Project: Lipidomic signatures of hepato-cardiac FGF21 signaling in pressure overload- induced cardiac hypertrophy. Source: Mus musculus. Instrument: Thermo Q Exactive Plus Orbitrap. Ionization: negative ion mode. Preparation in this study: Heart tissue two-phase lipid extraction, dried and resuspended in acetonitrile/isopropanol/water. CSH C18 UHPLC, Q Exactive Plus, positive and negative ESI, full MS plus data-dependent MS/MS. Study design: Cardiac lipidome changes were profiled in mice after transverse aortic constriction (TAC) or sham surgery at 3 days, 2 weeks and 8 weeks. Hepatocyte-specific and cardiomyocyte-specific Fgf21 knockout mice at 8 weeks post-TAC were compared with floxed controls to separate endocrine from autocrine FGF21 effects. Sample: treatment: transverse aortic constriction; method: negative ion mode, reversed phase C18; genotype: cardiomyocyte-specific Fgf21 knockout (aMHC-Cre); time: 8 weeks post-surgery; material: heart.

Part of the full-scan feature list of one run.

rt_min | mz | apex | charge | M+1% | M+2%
16.34 | 161.9124 | 3.0e5 | - | - | -
16.34 | 168.8351 | 2.9e5 | - | - | -
16.34 | 214.8458 | 2.6e5 | - | - | -
16.34 | 173.8813 | 2.5e5 | - | - | -
16.34 | 172.8291 | 2.4e5 | - | - | -
16.34 | 208.8484 | 2.3e5 | - | - | -
16.34 | 206.8783 | 2.2e5 | - | - | -
16.34 | 243.9529 | 2.0e5 | - | - | -
16.34 | 209.9483 | 1.9e5 | - | - | -
16.34 | 212.8451 | 1.8e5 | - | - | -
16.34 | 153.8673 | 1.7e5 | - | - | -
16.34 | 178.8553 | 1.6e5 | - | - | -
16.34 | 211.8462 | 1.5e5 | - | - | -
16.34 | 239.8682 | 1.5e5 | - | - | -
16.34 | 224.8264 | 1.4e5 | - | - | -
16.34 | 189.8605 | 1.3e5 | - | - | -
16.34 | 222.8293 | 1.3e5 | - | - | -
16.34 | 213.8464 | 1.2e5 | - | - | -
16.34 | 172.8308 | 1.0e5 | - | - | -
16.34 | 194.8525 | 1.0e5 | - | - | -
16.34 | 167.8332 | 9.6e4 | - | - | -
16.34 | 234.8197 | 8.2e4 | - | - | -
16.34 | 225.9261 | 7.2e4 | - | - | -
16.34 | 517.0311 | 7.0e4 | - | - | -
16.34 | 381.0200 | 6.9e4 | - | - | -
16.34 | 194.0814 | 6.7e4 | - | - | -
16.34 | 247.8989 | 6.6e4 | - | - | -
16.34 | 391.0027 | 6.4e4 | - | - | -
16.34 | 238.8688 | 6.2e4 | - | - | -
16.35 | 166.0862 | 1.7e5 | - | - | -
16.35 | 248.9732 | 1.3e5 | - | - | -
16.35 | 193.8147 | 6.0e4 | - | - | -
16.37 | 191.0816 | 9.5e4 | - | - | -
16.37 | 605.0441 | 6.4e4 | - | - | -
16.37 | 237.1243 | 6.2e4 | - | - | -
16.38 | 675.0474 | 6.1e4 | - | - | -
16.39 | 335.0141 | 6.0e4 | - | - | -
16.42 | 158.8918 | 2.3e5 | - | - | -
16.42 | 582.5307 | 7.4e4 | - | - | -
16.42 | 173.0709 | 6.5e4 | - | - | -
16.43 | 275.1405 | 7.9e4 | - | - | -
16.43 | 1004.8672 | 7.0e4 | - | - | -
16.44 | 159.0552 | 1.8e5 | - | - | -
16.44 | 175.0866 | 7.7e4 | - | - | -
16.44 | 637.5899 | 6.8e4 | - | - | -
16.44 | 203.0818 | 6.6e4 | - | - | -
16.44 | 166.0498 | 6.5e4 | - | - | -
16.45 | 729.6164 | 4.4e5 | 1 | 53 | 14
16.45 | 609.5580 | 2.1e5 | 1 | 37 | -
16.45 | 725.6424 | 1.9e5 | 1 | 50 | -
16.45 | 581.5270 | 1.8e5 | - | - | -
16.45 | 709.6477 | 9.3e4 | - | - | -
16.45 | 1027.8679 | 8.0e4 | 1 | 74 | -
16.45 | 215.0820 | 6.8e4 | - | - | -
16.45 | 267.1353 | 6.3e4 | - | - | -
16.45 | 379.2694 | 6.1e4 | - | - | -
16.48 | 293.1798 | 1.6e5 | - | - | -
16.50 | 163.8865 | 1.5e5 | - | - | -
16.50 | 164.8879 | 9.2e4 | - | - | -
16.50 | 230.9881 | 6.5e4 | - | - | -
16.52 | 159.9776 | 6.2e4 | - | - | -
16.53 | 233.9303 | 1.1e5 | - | - | -
16.53 | 289.0119 | 8.3e4 | - | - | -
16.53 | 307.0026 | 7.1e4 | - | - | -
16.53 | 629.0628 | 6.0e4 | - | - | -
16.54 | 561.0373 | 8.4e4 | - | - | -
16.54 | 162.8872 | 7.8e4 | - | - | -
16.54 | 161.8883 | 6.6e4 | - | - | -
16.54 | 353.0047 | 6.3e4 | - | - | -
16.54 | 589.0322 | 6.2e4 | - | - | -
16.55 | 301.0119 | 8.1e4 | - | - | -
16.55 | 421.0122 | 8.0e4 | - | - | -
16.55 | 367.0041 | 6.8e4 | - | - | -
16.55 | 271.0212 | 6.6e4 | - | - | -
16.55 | 843.5936 | 6.4e4 | 1 | 63 | -
16.57 | 176.8583 | 2.5e5 | - | - | -
16.57 | 545.0258 | 7.3e4 | - | - | -
16.57 | 597.0187 | 6.3e4 | - | - | -
16.58 | 158.8919 | 2.9e5 | - | - | -
16.58 | 178.8873 | 1.2e5 | - | - | -
16.58 | 319.0026 | 7.6e4 | - | - | -
16.58 | 631.0414 | 6.0e4 | - | - | -
16.59 | 198.9409 | 4.3e5 | - | - | -
16.59 | 615.0465 | 7.1e4 | - | - | -
16.59 | 385.0313 | 6.9e4 | - | - | -
16.60 | 238.9321 | 8.3e4 | - | - | -
16.61 | 401.0061 | 9.7e4 | - | - | -
16.61 | 445.0320 | 6.9e4 | - | - | -
16.62 | 332.9985 | 6.5e4 | - | - | -
16.62 | 399.0269 | 6.3e4 | - | - | -
16.62 | 160.9727 | 6.2e4 | - | - | -
16.63 | 187.0966 | 6.2e4 | - | - | -
16.63 | 327.1916 | 6.2e4 | - | - | -
16.65 | 201.8012 | 1.4e5 | - | - | -
16.65 | 230.9878 | 7.2e4 | - | - | -
16.65 | 275.1405 | 6.9e4 | - | - | -
16.65 | 623.0544 | 6.6e4 | - | - | -
16.65 | 217.0976 | 6.4e4 | - | - | -
16.66 | 189.8605 | 6.7e4 | - | - | -
16.66 | 483.0456 | 6.6e4 | - | - | -
16.67 | 610.5618 | 6.5e4 | - | - | -
16.67 | 193.8147 | 6.3e4 | - | - | -
16.72 | 236.9953 | 8.4e4 | - | - | -
16.72 | 269.0021 | 6.0e4 | - | - | -
16.73 | 234.9292 | 1.1e5 | - | - | -
16.73 | 212.9974 | 8.2e4 | - | - | -
16.73 | 515.0151 | 7.7e4 | - | - | -
16.73 | 245.0041 | 7.7e4 | - | - | -
16.73 | 539.0351 | 6.5e4 | - | - | -
16.73 | 271.0012 | 6.4e4 | - | - | -
16.73 | 162.8872 | 6.1e4 | - | - | -
16.73 | 565.0124 | 6.0e4 | - | - | -
16.75 | 158.8919 | 2.9e5 | - | - | -
16.75 | 218.8773 | 1.2e5 | - | - | -
16.75 | 230.9879 | 7.5e4 | - | - | -
16.75 | 661.0321 | 6.5e4 | - | - | -
16.77 | 284.9971 | 6.6e4 | - | - | -
16.79 | 764.6082 | 6.3e4 | - | - | -
16.80 | 176.8584 | 2.8e5 | - | - | -
16.80 | 655.0610 | 6.5e4 | - | - | -
16.82 | 467.0340 | 8.0e4 | - | - | -
16.82 | 417.0375 | 6.8e4 | - | - | -
16.82 | 385.0115 | 6.6e4 | - | - | -
16.82 | 435.0278 | 6.5e4 | - | - | -
16.83 | 218.8774 | 9.3e4 | - | - | -
16.83 | 220.9838 | 7.6e4 | - | - | -
16.84 | 746.6157 | 1.4e5 | - | - | -
16.87 | 233.8695 | 6.0e4 | - | - | -
16.88 | 246.9998 | 1.2e5 | - | - | -
16.88 | 577.0321 | 7.2e4 | - | - | -
16.88 | 597.0192 | 6.1e4 | - | - | -
16.89 | 453.0185 | 6.2e4 | - | - | -
16.91 | 176.8584 | 2.9e5 | - | - | -
16.92 | 172.8887 | 7.3e4 | - | - | -
16.92 | 395.0155 | 6.4e4 | - | - | -
16.93 | 234.9832 | 6.0e4 | - | - | -
16.96 | 483.0090 | 6.9e4 | - | - | -
16.96 | 655.0417 | 6.6e4 | - | - | -
16.96 | 206.9879 | 6.0e4 | - | - | -
16.97 | 218.8769 | 1.0e5 | - | - | -
16.97 | 417.0175 | 6.3e4 | - | - | -
16.98 | 461.0437 | 6.2e4 | - | - | -
17.01 | 212.9973 | 8.3e4 | - | - | -
17.01 | 421.0121 | 6.5e4 | - | - | -
17.02 | 232.9296 | 6.7e4 | - | - | -
17.02 | 617.0257 | 6.0e4 | - | - | -
17.06 | 218.8772 | 1.0e5 | - | - | -
17.08 | 171.0189 | 7.1e4 | - | - | -
17.08 | 477.0381 | 6.2e4 | - | - | -
17.08 | 449.0238 | 6.2e4 | - | - | -
17.09 | 198.8636 | 6.2e4 | - | - | -
17.13 | 339.0088 | 9.3e4 | - | - | -
17.14 | 201.8582 | 1.1e5 | - | - | -
17.23 | 385.0317 | 6.5e4 | - | - | -
17.25 | 224.9981 | 7.3e4 | - | - | -
17.26 | 218.8772 | 7.6e4 | - | - | -
17.27 | 245.0042 | 7.9e4 | - | - | -
17.27 | 421.0121 | 6.0e4 | - | - | -
17.28 | 565.0122 | 6.4e4 | - | - | -
17.28 | 367.0042 | 6.2e4 | - | - | -
17.29 | 176.8584 | 2.8e5 | - | - | -
17.29 | 477.0182 | 6.2e4 | - | - | -
17.34 | 208.8484 | 1.8e5 | - | - | -
17.35 | 164.9957 | 6.1e4 | - | - | -
17.36 | 579.0280 | 7.4e4 | - | - | -
17.36 | 261.7753 | 7.4e4 | - | - | -
17.36 | 358.9957 | 6.6e4 | - | - | -
17.38 | 199.8502 | 1.3e5 | - | - | -
17.39 | 235.9306 | 6.8e4 | - | - | -
17.39 | 274.9960 | 6.4e4 | - | - | -
17.40 | 565.0490 | 7.2e4 | - | - | -
17.44 | 321.8146 | 7.0e4 | - | - | -
17.44 | 230.9882 | 6.9e4 | - | - | -
17.46 | 176.8583 | 3.0e5 | - | - | -
17.46 | 212.9974 | 7.6e4 | - | - | -
17.50 | 218.8773 | 1.1e5 | - | - | -
17.53 | 207.1132 | 6.5e4 | - | - | -
17.53 | 385.0313 | 6.3e4 | - | - | -
17.58 | 368.9997 | 8.8e4 | - | - | -
17.58 | 174.9978 | 6.1e4 | - | - | -
17.58 | 659.0360 | 6.0e4 | - | - | -
17.59 | 485.0247 | 6.4e4 | - | - | -
17.59 | 230.9882 | 6.2e4 | - | - | -
17.60 | 199.8502 | 1.4e5 | - | - | -
17.60 | 746.6150 | 1.3e5 | - | - | -
17.63 | 212.9973 | 8.3e4 | - | - | -
17.63 | 218.8773 | 7.7e4 | - | - | -
17.63 | 331.0228 | 7.3e4 | - | - | -
17.63 | 411.0947 | 6.4e4 | - | - | -
17.63 | 633.0375 | 6.0e4 | - | - | -
17.65 | 335.8567 | 6.6e4 | - | - | -
17.68 | 176.8584 | 3.1e5 | - | - | -
17.73 | 601.0312 | 6.0e4 | - | - | -
17.74 | 162.8379 | 6.8e4 | - | - | -
17.74 | 160.8408 | 6.3e4 | - | - | -
17.75 | 226.9944 | 1.1e5 | - | - | -
17.75 | 298.9963 | 6.3e4 | - | - | -
17.76 | 391.0025 | 7.1e4 | - | - | -
17.76 | 509.0443 | 6.1e4 | - | - | -
17.79 | 218.8772 | 8.0e4 | - | - | -
